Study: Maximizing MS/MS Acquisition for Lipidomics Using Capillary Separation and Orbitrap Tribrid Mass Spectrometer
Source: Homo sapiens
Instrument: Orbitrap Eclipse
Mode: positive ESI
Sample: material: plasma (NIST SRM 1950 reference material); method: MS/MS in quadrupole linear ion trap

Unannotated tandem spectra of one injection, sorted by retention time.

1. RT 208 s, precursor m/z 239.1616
56.9480  16; 73.0981  18; 80.9390  13; 84.9730  11; 91.0450  38; 94.9590  9; 102.9740  16; 123.1441  13; 126.0300  12; 140.8840  10; 155.8290  19; 157.8850  22; 174.0261  11; 176.9501  10; 184.0761  15; 193.9160  13; 213.9840  10; 222.1240  100

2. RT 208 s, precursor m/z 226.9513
54.9891  100; 72.9990  19; 83.0630  51; 209.1801  4

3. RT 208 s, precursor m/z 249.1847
58.9570  63; 70.9980  32; 78.8930  41; 81.0201  47; 98.9761  42; 101.0840  39; 104.9310  29; 107.0481  33; 110.0861  22; 118.1280  57; 134.0001  22; 156.9331  22; 190.0391  23; 192.9900  27; 194.1131  100; 206.0300  62; 226.9380  23; 232.1430  87

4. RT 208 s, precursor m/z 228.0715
54.9631  100; 55.9761  54; 57.0051  10; 59.9810  11; 68.9280  8; 72.9870  20; 73.9410  6; 80.9600  5; 82.9630  47; 84.0780  36; 87.9950  12; 95.0220  15; 123.1551  5; 175.1161  5; 199.8880  11; 200.2281  5; 210.0941  8; 218.1770  5

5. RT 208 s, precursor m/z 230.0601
69.0180  14; 69.9601  12; 85.0271  4; 88.9030  5; 95.1230  5; 100.0181  100; 101.0110  77; 108.1350  14; 109.0510  11; 114.1150  10; 115.0370  12; 147.8831  8; 156.1030  10; 183.8660  5; 195.0940  4; 202.0501  22; 212.1840  9; 220.0350  6

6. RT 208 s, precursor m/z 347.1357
107.9940  29; 124.1490  4; 141.9790  5; 170.2210  4; 206.1620  5; 207.0871  4; 224.0081  62; 231.1320  6; 239.1571  9; 262.0460  4; 273.1300  8; 277.0430  11; 287.0370  7; 288.8221  4; 291.2180  7; 328.9191  6; 329.3060  4; 347.1340  100

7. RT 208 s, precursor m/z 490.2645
73.0300  30; 99.0120  100; 129.1230  6; 177.0141  8; 222.9100  9; 225.1730  6; 246.0881  7; 259.7970  10; 328.1370  15; 374.9780  11; 402.0510  6; 419.9771  11; 441.9830  6; 446.7360  6; 450.8201  7; 452.4480  6; 457.1950  10; 472.1351  12

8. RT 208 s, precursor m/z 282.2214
70.9590  25; 72.9630  39; 74.0740  45; 87.0370  23; 90.9810  42; 91.9770  28; 142.0600  19; 151.0481  17; 162.9130  16; 165.0771  16; 226.0461  21; 228.9031  18; 240.0841  26; 254.1030  16; 263.7200  18; 266.0710  57; 267.7390  29; 268.1660  100

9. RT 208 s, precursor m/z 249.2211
56.9971  54; 58.9651  45; 95.0191  17; 105.1111  15; 109.1430  15; 121.0260  19; 133.0830  13; 134.9620  13; 136.9671  38; 147.0850  18; 149.0430  10; 159.8940  10; 161.0950  100; 193.0330  87; 207.1331  12; 212.9790  15; 221.1691  14; 231.0820  17

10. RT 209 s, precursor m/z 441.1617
99.0080  100; 352.0721  34

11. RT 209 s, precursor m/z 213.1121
54.9390  32; 56.9690  22; 69.0070  100; 72.9160  10; 81.0780  12; 83.0100  10; 95.0391  14; 97.0381  16; 99.0860  43; 107.1280  15; 109.0870  16; 110.9740  15; 126.1000  25; 139.0611  10; 141.1000  57; 157.0541  19; 167.0081  10; 171.0891  13

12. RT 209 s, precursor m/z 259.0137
54.9301  24; 86.1210  13; 98.9901  40; 101.1110  42; 110.9680  47; 128.9120  22; 135.0621  20; 142.0711  18; 156.9350  27; 158.9130  89; 167.0270  14; 175.0311  22; 183.0030  16; 189.1380  13; 197.1541  12; 203.0590  18; 212.9880  38; 215.0570  100

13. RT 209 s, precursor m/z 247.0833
56.9680  16; 58.9200  12; 69.9831  16; 95.0450  19; 100.1100  17; 107.0410  14; 109.0060  15; 115.1050  28; 116.1430  21; 140.0370  10; 145.1671  11; 148.9020  10; 163.0581  13; 188.9120  11; 201.1830  16; 202.9290  12; 224.0381  100; 229.2030  17

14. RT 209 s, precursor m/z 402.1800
71.0501  37; 85.0561  21; 149.0491  69; 221.9581  46; 223.0810  31; 224.1511  38; 224.8780  18; 225.9061  30; 226.9260  33; 227.2290  41; 228.0300  100; 239.8080  20; 240.1910  23; 241.0120  41; 298.1530  58; 300.9890  20; 302.0101  30; 313.9471  25

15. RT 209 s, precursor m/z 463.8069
72.9160  9; 91.0210  14; 91.8860  3; 148.9580  15; 167.0190  3; 227.0001  4; 342.8141  11; 343.1740  14; 358.9500  17; 360.0121  10; 360.9910  100; 407.3050  10; 407.8611  21; 425.8100  12; 426.2130  7; 429.1660  6; 431.0830  39; 447.1311  7

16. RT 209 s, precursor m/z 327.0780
57.0610  6; 70.9830  6; 91.0510  12; 95.0091  4; 98.9990  25; 109.0660  5; 138.0490  3; 152.8950  6; 209.0401  4; 215.9800  3; 220.9951  86; 224.9600  29; 232.9971  6; 239.1160  100; 241.2381  4; 251.2370  3; 317.7330  4

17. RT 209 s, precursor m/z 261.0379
54.9990  48; 57.0140  65; 93.1200  34; 109.0891  100; 112.9921  33; 114.0540  65; 121.1041  35; 123.1210  49; 130.9850  52; 133.1000  50; 147.1350  45; 148.9370  91; 159.8700  70; 177.0881  45; 187.1860  31; 191.2210  35; 216.0410  52; 243.0740  97

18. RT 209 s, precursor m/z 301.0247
56.9880  23; 80.9170  13; 126.0221  16; 152.9871  13; 159.1041  13; 164.9880  15; 172.9800  31; 201.0410  15; 212.8880  10; 216.0011  27; 242.0260  100; 245.1800  12; 254.9030  27; 255.2680  11; 259.8370  18; 260.2610  10; 282.8130  19; 283.1520  30

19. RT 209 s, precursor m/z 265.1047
57.0070  65; 58.9671  45; 80.9520  29; 93.1220  41; 95.0830  64; 107.0490  28; 111.0310  28; 121.0551  77; 123.1230  45; 149.0761  81; 159.1320  34; 162.9021  51; 177.1371  100; 205.0350  34; 219.1590  32; 223.2560  28; 229.1251  33; 247.1961  52

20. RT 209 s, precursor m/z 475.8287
72.9581  17; 90.9950  9; 149.0330  55; 166.9751  50; 221.1841  69; 222.9461  4; 224.9850  87; 226.9800  12; 239.0910  100; 281.0410  19; 295.1000  73; 298.2440  4; 298.9680  89; 312.9800  6; 313.3420  6; 355.0240  11; 369.1620  74; 419.7220  3

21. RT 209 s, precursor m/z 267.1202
56.9560  71; 71.0530  45; 80.9520  34; 83.0170  37; 85.0030  40; 97.0741  45; 98.9460  100; 107.0401  58; 119.1391  46; 120.9490  48; 135.1071  35; 137.0861  43; 148.9590  33; 209.0451  31; 221.0641  39; 239.1020  54; 248.9760  72; 249.2840  50

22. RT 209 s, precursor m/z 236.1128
56.9001  32; 58.0321  10; 77.0040  4; 95.0370  49; 98.9990  4; 104.0540  13; 105.0420  14; 123.1070  4; 140.9120  53; 147.1001  3; 158.9641  5; 171.0361  3; 179.1530  9; 179.9780  27; 218.0441  6; 218.9980  100

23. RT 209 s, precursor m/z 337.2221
54.9440  61; 57.0061  36; 58.9180  100; 83.0301  95; 87.0081  99; 94.9861  34; 106.9920  43; 120.8700  38; 123.1251  53; 125.1381  52; 139.0350  56; 142.9190  44; 189.1340  38; 209.0640  37; 235.0361  36; 279.1260  45; 291.1070  53; 319.0610  47

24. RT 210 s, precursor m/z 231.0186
56.9460  62; 81.0890  42; 83.0520  38; 95.0721  31; 97.1010  33; 109.0691  36; 111.0770  49; 119.0141  44; 120.9850  50; 133.1000  44; 140.8911  25; 146.9140  27; 156.9491  57; 161.0280  30; 175.0950  48; 189.1280  66; 203.0861  36; 213.0441  100

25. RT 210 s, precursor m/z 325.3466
56.9120  100; 58.9090  27; 68.9560  77; 71.0220  55; 85.0601  85; 97.0580  55; 108.8711  26; 113.0400  22; 121.0160  29; 153.0800  28; 171.0821  35; 175.0780  35; 200.9461  24; 261.0800  24; 269.2120  21; 272.0901  30; 289.0181  21; 307.1151  33

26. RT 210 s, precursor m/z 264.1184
98.9981  28; 101.0320  60; 113.0951  12; 113.9430  17; 115.0990  22; 128.1091  20; 133.9420  21; 138.0270  17; 149.0881  12; 150.9910  17; 169.0020  16; 186.0640  12; 190.2071  13; 204.0080  100; 221.9010  52; 222.2131  32; 246.0460  24; 246.9800  17

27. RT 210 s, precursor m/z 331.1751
83.0800  6; 99.0411  100; 100.9800  5; 108.0291  48; 110.8410  5; 117.0871  4; 123.0750  5; 149.0351  8; 171.1890  5; 187.0961  5; 199.1531  4; 214.7710  8; 228.9890  5; 238.1090  8; 240.7941  5; 271.0451  12; 312.9610  5; 313.3360  5

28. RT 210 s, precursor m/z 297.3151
56.9671  18; 69.0011  12; 71.0070  12; 73.0230  27; 74.9760  9; 81.0500  10; 83.0190  5; 85.0191  7; 91.0300  26; 93.0400  12; 110.9960  8; 123.0900  7; 225.0031  38; 226.0220  19; 227.0410  100; 228.9010  20; 281.0951  10; 283.0180  14

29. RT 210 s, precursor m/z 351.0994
56.9031  11; 58.9190  18; 80.8900  22; 83.0530  13; 99.1310  8; 101.0270  100; 121.0510  8; 132.9440  9; 203.0720  10; 217.1341  8; 228.2040  47; 232.9270  15; 234.0201  11; 249.2471  20; 291.2460  12; 295.2740  8; 305.3010  12; 333.1210  11

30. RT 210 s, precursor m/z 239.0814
57.0011  16; 70.9730  6; 73.0080  44; 81.0431  10; 82.9930  7; 89.0860  28; 91.0151  47; 95.0191  8; 104.9830  25; 108.9981  12; 119.1361  7; 123.0960  18; 133.0571  11; 135.0770  7; 136.9940  7; 149.0191  10; 162.9170  10; 221.1451  100

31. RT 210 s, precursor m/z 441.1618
58.9540  41; 99.0301  100; 100.1040  50; 100.8871  7; 117.0951  15; 146.9330  7; 215.9160  7; 242.0770  8; 255.1321  7; 267.0181  6; 289.1811  10; 307.0430  8; 316.2391  7; 353.0360  24; 353.3580  18; 354.1571  6; 356.1090  6; 424.2810  7

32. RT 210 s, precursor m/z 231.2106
56.9110  63; 68.9320  55; 93.1040  42; 100.0001  53; 105.0180  33; 107.1120  41; 109.0930  41; 121.1280  83; 129.0340  40; 144.0750  35; 145.1380  37; 161.0720  82; 167.2000  34; 171.1301  42; 173.1140  37; 175.0780  47; 203.1361  79; 213.1460  100

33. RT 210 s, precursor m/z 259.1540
81.0410  58; 82.8990  43; 98.9640  61; 100.9931  51; 107.1280  32; 110.9830  75; 123.0500  32; 129.0370  98; 129.9191  33; 158.9931  89; 167.0260  86; 175.0661  61; 194.9541  36; 212.9630  87; 215.0930  100; 217.1051  53; 231.1680  35; 241.1800  46

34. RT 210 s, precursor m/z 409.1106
57.0100  10; 81.0540  11; 101.1290  21; 142.0171  13; 168.7940  11; 229.1310  69; 230.0800  100; 231.0600  14; 270.9881  50; 271.7640  43; 272.1170  24; 305.2591  19; 307.3410  16; 321.1050  12; 335.8040  10; 357.8250  10; 369.0280  15; 392.1250  12

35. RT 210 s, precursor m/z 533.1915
72.9640  14; 149.0090  63; 150.1451  9; 167.0481  22; 221.0770  54; 222.0480  40; 222.8981  12; 225.0900  35; 226.0220  44; 239.0350  100; 240.0581  67; 281.9931  9; 296.0370  18; 299.0980  50; 299.8120  12; 300.1600  22; 370.2380  9; 434.3360  9

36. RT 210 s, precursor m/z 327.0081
56.9971  6; 71.0060  3; 73.0430  6; 85.0700  4; 87.8941  3; 91.0211  6; 98.9530  30; 142.0921  5; 152.9780  6; 221.0721  63; 225.0270  25; 230.1360  3; 234.1611  5; 238.0170  4; 238.9900  100; 251.1780  4; 251.9751  6; 255.9781  6

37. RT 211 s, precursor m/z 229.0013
69.0971  10; 69.9911  11; 83.9720  6; 94.9690  8; 100.0860  100; 101.0320  74; 108.0160  19; 109.0351  39; 110.0721  7; 113.0640  7; 124.9930  14; 130.0341  9; 147.9510  7; 184.1411  9; 201.8470  6; 202.1930  21; 211.9780  17; 213.0200  7

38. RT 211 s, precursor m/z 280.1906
57.0011  16; 58.0270  6; 70.9770  3; 80.9240  5; 83.0490  3; 87.0680  4; 100.9651  9; 109.1340  3; 148.9420  100; 149.9830  82; 207.1181  16; 220.9820  3; 244.9950  4

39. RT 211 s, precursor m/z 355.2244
57.0110  3; 73.0011  63; 75.0690  4; 91.0741  65; 268.9020  12; 269.2841  5; 285.0240  100

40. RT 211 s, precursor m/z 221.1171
72.9830  95; 74.0120  59; 75.0620  4; 87.0160  7; 90.9790  100; 92.0520  62; 92.9771  4; 94.9101  6; 96.0811  8; 137.1791  4; 140.0570  5; 142.9211  4; 162.0050  4; 180.1320  6; 203.9951  64; 205.0441  4; 208.0650  4

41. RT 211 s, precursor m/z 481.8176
88.0740  12; 250.1240  17; 322.0421  18; 323.9240  13; 344.1940  11; 348.9880  16; 351.0570  12; 389.8231  28; 407.1570  17; 407.9240  100; 408.3300  42; 420.9540  12; 426.1230  16; 436.8960  18; 441.6750  30; 443.4720  20; 443.8920  26; 463.7941  59

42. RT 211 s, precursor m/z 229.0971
54.9390  10; 56.9550  6; 68.9761  16; 73.0310  4; 83.0520  9; 88.0381  5; 95.0920  6; 97.0370  5; 100.0380  100; 105.0550  3; 108.0720  38; 109.0151  4; 114.0811  11; 115.0030  9; 142.0240  4; 144.9971  3; 150.9820  6; 211.0281  4

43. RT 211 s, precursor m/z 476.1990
150.9401  35; 167.0350  83; 168.0060  37; 223.0931  57; 225.0020  58; 225.9930  66; 226.8950  100; 228.0600  50; 239.0710  66; 239.8970  58; 240.2451  55; 241.1570  81; 296.0081  39; 299.0751  51; 300.0370  48; 300.8890  55; 302.0140  60; 372.1410  95

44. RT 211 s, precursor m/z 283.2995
54.9580  11; 88.1200  40; 142.0791  100

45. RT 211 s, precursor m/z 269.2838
54.9431  29; 57.0270  8; 69.0660  4; 71.0530  4; 81.1120  4; 83.0011  4; 99.0910  100

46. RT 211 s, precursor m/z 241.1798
54.9721  56; 57.0720  96; 69.0590  100; 73.0410  37; 83.0550  65; 93.0400  34; 95.1120  53; 97.0330  38; 99.9531  44; 105.0320  43; 111.0631  37; 121.1110  61; 135.1390  32; 158.8970  34; 185.0460  37; 197.0231  60; 213.1160  41; 223.1971  59

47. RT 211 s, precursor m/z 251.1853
56.9230  22; 59.0030  91; 60.0101  37; 83.0951  9; 96.9980  10; 98.9651  14; 121.0050  9; 135.9650  9; 148.8401  21; 149.9361  18; 192.2061  13; 196.1390  46; 207.0070  10; 224.0500  11; 228.9091  27; 233.8880  8; 234.2830  20; 235.1461  100

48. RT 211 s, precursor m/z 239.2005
56.9990  16; 58.9650  7; 73.0480  41; 85.0330  8; 89.0710  21; 91.0090  58; 95.0770  14; 105.0740  20; 109.0570  10; 120.9521  7; 122.9901  13; 133.0291  8; 137.0470  9; 149.1120  7; 161.0461  10; 162.9500  7; 178.9511  7; 221.0490  100

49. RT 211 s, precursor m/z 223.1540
44.9110  4; 56.9690  4; 73.0391  23; 73.9880  4; 75.0250  10; 91.0120  27; 91.9250  3; 93.0120  11; 107.0220  4; 109.0710  4; 120.9841  4; 148.9921  100; 176.8580  5; 177.1620  3; 209.0580  14

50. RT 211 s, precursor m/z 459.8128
72.8801  43; 91.0670  32; 149.0080  100; 150.0191  43; 167.0130  74; 168.0401  49; 221.0611  41; 222.0841  45; 225.0730  64; 226.0990  72; 226.7870  25; 238.9060  53; 239.2130  23; 240.0961  59; 296.1020  25; 298.9770  52; 299.9140  54; 439.7280  56

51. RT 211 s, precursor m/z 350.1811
56.9531  20; 88.9641  18; 99.0820  41; 113.1370  17; 133.0840  19; 147.0141  24; 149.8110  17; 164.1550  17; 171.0090  41; 189.1190  16; 199.1870  33; 209.2251  39; 228.9951  100; 229.8350  43; 249.9440  18; 271.9950  35; 320.1181  18; 333.0611  54

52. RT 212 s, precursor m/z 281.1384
56.9601  16; 58.8950  6; 69.0510  12; 71.0510  7; 72.9940  34; 80.9880  8; 84.9840  8; 95.0540  16; 97.1351  7; 122.9950  8; 149.1080  15; 149.8761  10; 150.9520  13; 207.0211  8; 220.9410  8; 225.0620  13; 265.0300  54; 266.9260  100

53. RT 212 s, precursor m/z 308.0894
56.9560  5; 59.0060  100; 83.0191  5; 85.1100  5; 94.9531  4; 109.0590  6; 117.0951  15; 120.9420  5; 122.9300  16; 136.9741  7; 151.1950  4; 153.0231  4; 212.9040  9; 214.9381  5; 236.9660  4; 263.1171  5; 291.1050  7; 291.7601  5

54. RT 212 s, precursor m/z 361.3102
57.0151  36; 84.9841  22; 90.9640  31; 100.0940  36; 105.0230  22; 125.0030  31; 128.9900  100; 137.0931  55; 163.0471  42; 185.0070  60; 187.1541  25; 231.1370  33; 238.0601  35; 272.0290  28; 299.1250  27; 301.1131  44; 324.9961  26; 343.1260  39

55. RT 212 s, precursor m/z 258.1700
54.9500  11; 72.9720  11; 85.9480  11; 98.9461  23; 101.0061  16; 110.8770  11; 129.0621  37; 135.1561  24; 140.8540  12; 142.1730  15; 156.8880  24; 158.9380  97; 166.9020  22; 174.9581  15; 182.9110  17; 185.0610  16; 212.9770  34; 215.0330  100

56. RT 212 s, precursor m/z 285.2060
56.9201  35; 71.0331  14; 84.9800  18; 88.0790  74; 89.0660  18; 90.1170  19; 99.0451  100; 142.0621  94; 143.0470  70; 144.0200  97; 159.8860  60; 169.9960  14; 215.9310  44; 225.2111  13; 233.8520  12; 244.0600  20; 269.0430  44; 271.0561  14

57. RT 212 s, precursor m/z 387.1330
72.9480  20; 91.1070  20; 148.9601  24; 166.9801  23; 221.1210  25; 223.1290  35; 225.0520  73; 226.0130  36; 227.0160  100; 228.9380  13; 239.0670  44; 239.9940  19; 241.0960  39; 245.9241  17; 297.0010  21; 299.1710  25; 300.9020  20; 301.2580  14

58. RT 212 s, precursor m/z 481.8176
91.0661  71; 265.1530  52; 266.7280  50; 275.8470  45; 283.6910  59; 302.3310  42; 343.1450  73; 373.4041  74; 405.9091  64; 408.8980  100; 409.3400  98; 420.3551  97; 424.8570  43; 426.8771  77; 437.6510  52; 441.2150  45; 445.0220  42; 454.7310  71

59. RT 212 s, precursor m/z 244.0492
54.9571  94; 56.9571  4; 73.0041  29; 81.0530  4; 83.0650  100; 85.0400  16; 102.9670  6; 111.9331  14; 116.9490  5; 129.8780  6; 131.9150  7; 157.8420  6; 159.9480  41; 163.1260  4; 169.8270  5; 187.9860  4; 216.0040  19; 226.1691  15

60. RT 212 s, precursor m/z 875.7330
158.9370  7; 315.0060  9; 317.8780  8; 429.6710  5; 449.0060  7; 449.3871  100; 450.0900  13; 474.6690  6; 565.7950  6; 588.7390  11; 608.0550  9; 614.1661  8; 635.4330  13; 653.1150  7; 661.6650  8; 703.9610  6; 712.0940  7; 803.8380  6
